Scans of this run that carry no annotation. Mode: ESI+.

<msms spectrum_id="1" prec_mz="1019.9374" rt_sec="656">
<peak_mz>369.351 731.664 737.693 885.781 911.801 912.800 937.817 959.755 1019.942</peak_mz>
<rel>33 1 4 1 1 1 29 1 100</rel>
</msms>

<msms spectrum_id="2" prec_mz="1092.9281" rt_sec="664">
<peak_mz>505.261 757.547 925.782 997.793 1027.836 1039.861 1057.885 1092.922</peak_mz>
<rel>6 10 2 36 67 2 35 100</rel>
</msms>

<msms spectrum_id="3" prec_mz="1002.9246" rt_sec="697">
<peak_mz>575.502 577.518 603.533 617.549 701.645 703.656 705.674 729.674 985.917</peak_mz>
<rel>6 6 55 3 18 100 22 13 4</rel>
</msms>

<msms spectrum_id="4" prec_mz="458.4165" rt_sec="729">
<peak_mz>88.113 89.114 100.115 102.125 116.146 132.140 173.043 285.163 291.238 315.166 338.210 346.934 371.194 371.216 375.153 375.175 398.240 398.295 414.270 441.277 441.328 458.420</peak_mz>
<rel>100 5 3 4 6 12 4 4 5 4 3 5 6 4 7 6 3 16 4 9 13 64</rel>
</msms>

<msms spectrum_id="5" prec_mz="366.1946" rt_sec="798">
<peak_mz>88.113 201.046 223.108 279.093 282.181 366.199</peak_mz>
<rel>55 10 5 100 3 36</rel>
</msms>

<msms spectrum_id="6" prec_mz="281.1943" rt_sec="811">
<peak_mz>84.082 85.042 88.112 98.977 100.979 101.950 126.102 127.087 138.030 149.024 150.025 151.029 155.056 155.080 159.034 160.989 161.034 180.073 194.091 197.103 197.134 198.087 198.124 198.159 203.052 220.976 221.045 221.092 222.086 222.126 222.160 239.114 239.151 239.188 264.138 264.155</peak_mz>
<rel>61 23 26 42 17 12 12 87 16 14 22 27 19 14 20 95 24 15 11 46 16 18 37 16 20 14 27 12 13 17 12 24 100 23 20 16</rel>
</msms>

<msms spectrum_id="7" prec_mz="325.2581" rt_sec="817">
<peak_mz>84.082 88.113 127.087 139.015 181.061 196.145 208.170 222.975 223.108 224.107 224.138 224.178 238.155 242.149 242.185 264.988 283.171 325.259</peak_mz>
<rel>7 100 5 4 5 4 4 4 16 6 4 4 19 3 13 12 9 76</rel>
</msms>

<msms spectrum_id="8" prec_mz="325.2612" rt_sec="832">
<peak_mz>84.082 88.113 127.087 139.013 181.061 196.142 208.171 222.978 223.107 224.107 224.176 238.156 242.113 242.147 242.187 264.989 283.167 283.186 308.256 325.262</peak_mz>
<rel>7 100 7 4 6 6 5 5 17 7 4 22 3 4 14 15 6 4 5 73</rel>
</msms>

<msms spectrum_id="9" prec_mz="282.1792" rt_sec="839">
<peak_mz>80.950 84.083 88.113 101.951 102.969 127.087 139.013 139.052 153.101 162.006 180.978 181.063 181.098 181.132 183.111 197.128 197.164 198.087 198.123 199.143 222.009 222.065 222.118 222.158 223.109 223.140 240.135 240.173 241.032 247.153 264.190 264.208 265.129 265.165 265.193 282.181</peak_mz>
<rel>6 11 32 8 9 9 10 4 5 37 100 13 9 4 4 4 5 6 7 15 13 12 6 5 25 8 20 10 5 11 4 5 8 13 15 99</rel>
</msms>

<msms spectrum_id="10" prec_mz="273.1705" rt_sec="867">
<peak_mz>59.062 88.114 89.115 100.114 102.130 118.086 127.085 128.953 171.113 172.986 186.009 186.124 194.909 197.128 212.982 212.994 213.014 213.132 214.083 214.118 214.145 215.069 215.146 229.025 231.086 231.134 232.024 238.113 238.210 255.169 255.213 256.131 256.156 256.235 256.265 273.167</peak_mz>
<rel>4 6 1 1 3 2 3 3 3 1 1 3 1 1 1 1 1 1 1 1 2 1 1 1 1 5 1 1 1 1 2 6 3 1 12 100</rel>
</msms>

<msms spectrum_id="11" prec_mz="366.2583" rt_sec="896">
<peak_mz>88.113 201.046 223.107 279.093 324.193 366.261</peak_mz>
<rel>66 10 5 100 3 21</rel>
</msms>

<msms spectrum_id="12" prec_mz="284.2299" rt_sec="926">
<peak_mz>84.082 88.113 100.114 114.961 127.086 154.090 155.081 179.994 183.113 197.132 199.179 200.142 201.160 224.024 224.104 225.123 239.147 242.149 242.184 249.184 267.135 267.187 284.230</peak_mz>
<rel>3 100 3 5 6 3 3 3 6 8 10 3 4 3 3 9 12 6 3 3 11 7 93</rel>
</msms>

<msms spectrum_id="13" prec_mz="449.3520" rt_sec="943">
<peak_mz>59.063 350.342 366.202</peak_mz>
<rel>100 10 4</rel>
</msms>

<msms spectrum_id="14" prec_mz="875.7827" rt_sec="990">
<peak_mz>263.237 575.503 576.507 577.520 578.523 601.518 602.523 603.530 604.534 760.577 788.606 815.642 815.671 815.918 840.754 857.713 858.762 875.788</peak_mz>
<rel>1 8 17 8 15 9 19 1 2 1 4 1 1 1 1 2 3 100</rel>
</msms>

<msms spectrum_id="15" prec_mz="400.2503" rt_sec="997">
<peak_mz>74.099 88.076 88.114 271.152 383.280 400.251</peak_mz>
<rel>6 4 100 4 7 71</rel>
</msms>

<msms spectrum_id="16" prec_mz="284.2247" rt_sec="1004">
<peak_mz>84.082 88.113 102.127 114.961 127.086 155.082 164.000 165.003 179.993 197.132 199.180 199.965 200.143 201.161 224.021 225.122 239.145 242.149 242.186 249.185 266.184 267.144</peak_mz>
<rel>3 100 3 6 7 4 3 4 5 10 13 4 3 3 4 8 11 6 4 5 4 10</rel>
</msms>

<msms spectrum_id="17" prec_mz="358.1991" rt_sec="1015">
<peak_mz>88.113 229.039 256.963 341.093 358.202</peak_mz>
<rel>7 4 16 100 11</rel>
</msms>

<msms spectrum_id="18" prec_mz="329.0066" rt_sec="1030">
<peak_mz>88.113 98.985 102.128 174.992 176.990 181.052 224.972 225.099 247.005 251.000 252.997 262.983 268.924 270.144 312.158 329.007</peak_mz>
<rel>8 92 4 39 19 8 3 3 5 21 36 7 3 5 4 100</rel>
</msms>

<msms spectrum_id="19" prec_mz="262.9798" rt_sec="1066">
<peak_mz>82.999 86.098 98.975 101.009 101.950 104.993 105.030 132.138 142.976 143.018 143.055 161.067 162.006 179.055 180.980 203.035 203.076 203.112 204.974 205.012 220.973 221.101 262.982</peak_mz>
<rel>12 3 2 17 5 37 2 22 4 12 32 2 3 1 6 4 14 22 1 1 1 2 100</rel>
</msms>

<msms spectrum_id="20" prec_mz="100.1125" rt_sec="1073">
<peak_mz>53.043 55.058 83.087 100.114</peak_mz>
<rel>4 100 74 69</rel>
</msms>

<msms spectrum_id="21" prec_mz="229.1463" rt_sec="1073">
<peak_mz>59.063 83.085 84.079 88.118 100.117 102.090 127.081 128.070 142.093 149.052 170.087 187.141 187.152</peak_mz>
<rel>13 10 10 10 77 33 37 25 13 53 100 15 90</rel>
</msms>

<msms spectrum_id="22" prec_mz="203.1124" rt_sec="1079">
<peak_mz>60.086 77.039 82.999 84.000 101.009 101.947 102.128 111.004 128.953 143.018 143.025 143.056 161.067 161.968 185.075 186.107 203.112</peak_mz>
<rel>3 4 100 4 99 9 6 7 7 18 4 95 8 5 9 6 59</rel>
</msms>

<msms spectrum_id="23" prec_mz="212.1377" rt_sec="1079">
<peak_mz>59.062 69.997 84.082 85.083 89.063 113.066 127.086 128.045 128.089 133.088 152.030 153.098 168.155 170.126 195.124</peak_mz>
<rel>5 5 29 9 7 3 24 37 14 15 15 4 8 43 100</rel>
</msms>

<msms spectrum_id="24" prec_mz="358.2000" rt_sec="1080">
<peak_mz>88.115 149.024 152.060 205.086 215.029 228.096 247.046 256.963 313.147 341.094</peak_mz>
<rel>4 4 5 3 3 3 4 69 4 100</rel>
</msms>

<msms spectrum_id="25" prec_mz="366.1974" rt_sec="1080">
<peak_mz>84.083 88.113 100.113 127.089 138.041 181.060 201.046 201.948 223.105 240.175 254.901 279.092 279.180 282.185 283.131 314.927 324.190 331.950</peak_mz>
<rel>5 34 3 4 3 11 9 4 15 3 4 100 5 5 8 5 4 7</rel>
</msms>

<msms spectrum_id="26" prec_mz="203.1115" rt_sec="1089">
<peak_mz>59.064 82.999 101.009 101.951 102.970 111.006 125.032 128.952 142.038 142.085 142.975 143.019 143.055 145.098 161.063 161.103 161.964 161.973 162.003 173.107 186.118 203.113</peak_mz>
<rel>4 99 90 6 6 6 8 4 3 3 5 35 100 4 6 4 4 3 15 6 14 27</rel>
</msms>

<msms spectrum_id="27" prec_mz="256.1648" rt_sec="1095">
<peak_mz>59.062 77.041 84.083 85.041 89.063 100.113 101.107 105.033 113.950 127.051 127.086 133.086 154.088 154.976 155.005 155.044 155.081 163.075 170.083 171.116 196.916 197.092 214.089 214.154 215.030 215.178 221.115 239.138 256.168</peak_mz>
<rel>7 3 9 9 3 4 4 16 5 4 32 4 5 11 4 3 4 54 4 3 4 10 3 20 3 3 4 100 63</rel>
</msms>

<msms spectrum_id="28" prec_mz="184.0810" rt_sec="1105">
<peak_mz>58.067 59.063 82.999 84.083 101.009 101.107 101.951 111.004 124.024 125.108 142.063 142.098 143.019 143.056 166.087 184.081</peak_mz>
<rel>4 5 100 12 48 17 7 4 62 4 5 8 9 50 3 21</rel>
</msms>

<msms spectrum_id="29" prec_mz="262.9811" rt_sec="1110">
<peak_mz>83.000 98.977 101.009 101.952 101.973 104.993 142.973 143.019 143.054 161.069 162.006 179.056 180.978 203.037 203.076 203.113 221.086 221.105 221.140 245.166 262.980</peak_mz>
<rel>44 8 58 6 4 37 9 61 100 7 8 6 7 17 59 57 5 10 4 6 87</rel>
</msms>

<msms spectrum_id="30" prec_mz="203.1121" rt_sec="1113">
<peak_mz>82.999 83.999 100.109 101.008 101.952 101.970 102.093 102.969 111.006 125.028 131.075 142.978 143.019 143.055 144.059 161.062 162.004 173.106 186.042 186.116 203.112</peak_mz>
<rel>100 4 4 72 7 4 6 3 4 4 3 4 24 93 3 5 7 4 3 10 45</rel>
</msms>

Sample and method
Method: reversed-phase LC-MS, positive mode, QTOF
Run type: pooled QC
Data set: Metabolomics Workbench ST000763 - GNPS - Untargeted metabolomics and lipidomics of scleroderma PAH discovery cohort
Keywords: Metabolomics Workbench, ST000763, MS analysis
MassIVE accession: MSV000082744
